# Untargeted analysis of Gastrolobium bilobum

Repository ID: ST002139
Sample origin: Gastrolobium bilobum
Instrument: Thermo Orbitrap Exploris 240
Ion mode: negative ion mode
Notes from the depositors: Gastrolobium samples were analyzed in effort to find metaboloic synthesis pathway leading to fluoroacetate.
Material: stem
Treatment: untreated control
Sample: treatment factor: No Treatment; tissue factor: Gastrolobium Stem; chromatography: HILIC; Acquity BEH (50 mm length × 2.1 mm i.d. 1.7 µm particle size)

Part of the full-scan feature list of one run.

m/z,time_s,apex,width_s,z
183.0026,190,7.9e4,5,-
230.7664,190,4.9e4,3,-
400.8566,190,4.6e4,6,-
98.9068,190,6.6e4,3,-
93.0206,191,1.8e5,2,-
182.9993,191,1.9e5,10,-
128.9596,191,4.7e4,2,-
90.9998,191,3.7e5,1,-
144.9918,191,4.7e4,5,-
160.8420,191,2.5e5,21,-
229.0089,192,9.4e4,11,-
183.0063,192,4.4e4,1,-
96.9696,192,1.2e5,12,-
162.8391,192,2.6e5,21,-
121.0394,192,5.6e4,2,-
332.8694,193,7.8e4,5,-
90.9998,193,3.7e5,1,-
164.8362,193,1.0e5,16,-
224.8035,193,1.0e5,12,-
182.9781,194,1.6e5,5,-
96.0204,194,5.2e4,3,-
120.0316,194,1.7e5,3,-
144.9918,194,5.2e4,2,-
326.9034,195,2.7e5,20,-
183.0035,195,5.1e4,2,-
157.8719,195,7.5e4,7,-
182.9744,195,6.8e4,2,-
273.0203,195,6.3e4,8,-
394.8908,195,2.0e5,17,-
462.8784,196,5.3e4,10,-
254.9266,196,6.1e4,2,-
183.0028,196,6.4e4,7,-
128.9595,196,4.4e4,2,-
227.0536,197,6.1e4,6,-
79.0176,197,4.8e4,15,-
322.9139,197,4.7e4,2,-
164.9570,197,9.2e4,19,-
344.9791,198,8.7e4,10,-
378.9184,198,4.7e4,2,-
68.9958,199,1.8e5,2,-
182.9989,199,1.4e5,1,-
227.0555,199,5.2e5,1,-
182.9783,199,1.5e5,5,-
155.8742,199,1.0e5,13,-
182.9986,199,1.1e5,1,-
297.9850,200,5.3e4,1,-
68.9958,200,1.6e5,2,-
182.9800,200,1.1e5,1,-
182.9723,200,4.8e4,4,-
316.8746,200,6.3e4,11,-
232.9445,200,7.4e4,10,-
182.9991,201,1.1e5,1,-
384.8620,201,6.7e4,10,-
129.9758,201,2.1e5,21,-
163.9858,201,6.8e4,24,-
275.9060,201,5.3e4,9,-
316.9480,201,1.3e5,13,-
182.9798,201,1.1e5,2,-
93.0079,201,4.5e5,9,-
248.9605,201,2.4e5,15,-
384.9355,201,6.6e4,4,-
265.9507,201,5.5e4,1,-
82.9719,201,5.0e4,14,-
190.8883,201,4.7e4,8,-
91.0130,201,4.9e4,5,-
68.9959,201,1.6e5,2,-
168.8363,201,5.3e4,5,-
228.9792,202,5.2e4,2,-
91.0003,202,3.9e5,4,-
101.9809,202,7.1e4,11,-
343.8936,202,5.2e4,16,-
238.8701,203,4.5e4,9,-
212.9791,203,1.7e5,32,-
318.9798,203,1.6e5,30,-
181.9473,203,4.6e4,2,-
132.9918,203,4.2e5,5,-
170.8333,203,9.9e4,8,-
227.0566,203,6.0e4,1,-
57.9757,203,5.9e4,6,-
333.9382,203,5.1e4,8,-
322.9137,203,4.5e4,2,-
182.9780,204,9.9e4,2,-
247.9600,204,1.4e5,21,-
120.0316,204,1.7e5,2,-
238.9317,204,5.4e4,8,-
102.9568,204,1.0e5,14,-
227.0602,204,5.3e4,2,-
306.9192,204,4.4e4,5,-
197.9632,204,4.9e5,26,-
182.9992,204,7.8e4,2,-
157.9313,204,4.5e4,5,-
182.9970,205,6.3e4,1,-
119.9470,205,8.8e4,12,-
116.9285,205,5.5e5,4,-
240.8709,205,6.0e4,16,-
223.9086,205,8.1e4,6,-
172.8305,205,4.8e4,9,-
129.9364,205,1.8e5,11,-
214.8798,206,7.8e4,7,-
170.9442,206,4.6e4,11,-
273.8912,206,5.2e4,7,-
213.8798,206,2.7e5,9,-
177.9031,206,1.1e5,7,-
90.9999,206,3.3e5,3,-
101.9414,206,7.6e4,5,-
133.0142,206,5.1e4,13,-
171.9469,206,1.9e5,8,-
68.9957,207,1.3e5,7,-
119.9076,207,7.0e4,5,-
227.0562,207,6.6e4,6,-
173.9262,207,3.9e5,12,-
194.9058,207,4.2e5,9,-
99.9258,207,1.2e5,14,-
215.8768,207,1.1e5,9,-
396.8912,207,5.1e4,10,-
135.8947,207,5.7e4,2,-
355.1584,207,5.5e4,1,-
147.9270,208,5.5e4,4,-
165.8944,208,5.0e4,3,-
227.0530,208,4.7e4,2,-
328.9038,208,1.0e5,14,-
182.9780,208,5.7e4,3,-
101.9337,208,4.3e5,3,-
195.9058,208,7.8e4,5,-
196.9018,208,5.2e4,3,-
383.1894,209,5.1e4,3,-
66.0098,209,9.1e4,3,-
174.9263,209,5.0e4,7,-
101.9337,210,5.2e5,2,-
135.8947,210,7.2e4,2,-
93.0079,210,4.6e5,9,-
89.0244,211,5.6e5,3,-
171.8315,211,1.7e5,10,-
316.7391,211,1.6e5,7,-
252.9034,211,6.0e4,9,-
160.9355,211,6.9e4,6,-
224.8035,211,6.2e4,5,-
169.8340,211,3.0e5,12,-
153.8686,211,1.6e5,10,-
135.8947,211,1.0e5,2,-
231.8848,211,5.3e4,5,-
330.8988,212,5.1e4,10,-
118.9242,212,3.2e5,13,-
255.8222,212,1.4e5,8,-
155.8657,212,1.0e5,10,-
174.8871,212,5.4e4,6,-
132.8679,212,1.3e5,8,-
173.8288,212,4.4e4,12,-
259.8162,212,6.3e4,5,-
227.0575,212,5.8e4,2,-
119.9243,212,5.2e4,8,-
257.8192,213,1.2e5,10,-
167.8367,213,2.5e5,12,-
280.8984,213,5.2e4,10,-
184.9159,213,1.0e5,12,-
316.9093,213,6.1e4,8,-
201.9061,213,2.9e5,9,-
218.8765,213,8.7e4,7,-
144.9309,213,5.3e4,4,-
277.9065,213,6.1e4,4,-
216.8804,213,1.5e5,8,-
68.9958,213,9.1e4,6,-
199.8050,214,6.8e4,4,-
245.8948,214,3.0e5,10,-
189.8615,214,6.1e4,4,-
191.8579,214,5.2e4,5,-
185.9112,214,1.0e5,10,-
100.9379,214,5.3e4,5,-
256.8463,214,1.3e5,8,-
247.8923,214,5.0e4,6,-
196.8532,215,1.3e5,11,-
98.9391,215,4.1e5,6,-
144.9158,215,6.5e4,6,-
257.8473,215,4.6e4,4,-
130.9396,215,4.7e4,4,-
197.8080,215,1.1e5,8,-
117.9287,215,1.9e5,9,-
195.8110,215,9.1e4,6,-
343.8859,215,4.6e4,4,-
286.8409,216,6.5e4,4,-
198.8507,216,6.2e4,3,-
100.9289,217,5.3e4,1,-
115.9207,217,3.9e5,10,-
100.9385,217,6.5e4,2,-
144.9303,217,6.7e4,11,-
264.8591,218,4.5e4,3,-
100.9293,218,5.8e4,2,-
98.9391,218,4.2e5,2,-
130.9397,218,7.0e4,3,-
227.0600,219,6.2e4,5,-
79.0176,219,4.8e4,2,-
227.0537,219,5.3e4,3,-
90.9999,219,2.7e5,2,-
91.0244,219,4.7e4,1,-
130.9395,220,8.0e4,1,-
200.8520,220,4.4e4,5,-
115.9207,220,4.3e5,1,-
100.9378,220,6.6e4,8,-
304.8812,220,5.4e4,2,-
96.0203,220,4.9e4,5,-
142.9290,221,4.5e5,12,-
91.0002,221,2.7e5,4,-
100.9292,221,6.7e4,5,-
200.8525,221,4.8e4,4,-
68.9958,221,7.6e4,2,-
328.8301,221,5.0e4,7,-
130.9396,222,7.7e4,2,-
91.0002,222,2.7e5,3,-
144.9157,222,7.2e4,1,-
337.7653,222,4.7e4,6,-
200.8526,223,6.0e4,3,-
130.9397,223,8.0e4,2,-
332.8464,223,4.6e4,2,-
115.9207,223,4.2e5,2,-
311.8416,223,4.7e4,4,-
98.9391,223,4.8e5,5,-
114.9341,223,1.1e5,16,-
144.9159,223,7.2e4,9,-
359.8452,223,4.6e4,9,-
115.9207,224,4.8e5,2,-
99.9260,224,1.2e5,7,-
98.9391,225,4.4e5,1,-
200.8526,225,5.7e4,2,-
128.9286,225,9.7e4,12,-
115.9207,225,4.5e5,1,-
144.9310,225,7.1e4,8,-
144.9164,225,7.3e4,4,-
68.0142,227,4.5e4,3,-
142.9290,227,5.0e5,5,-
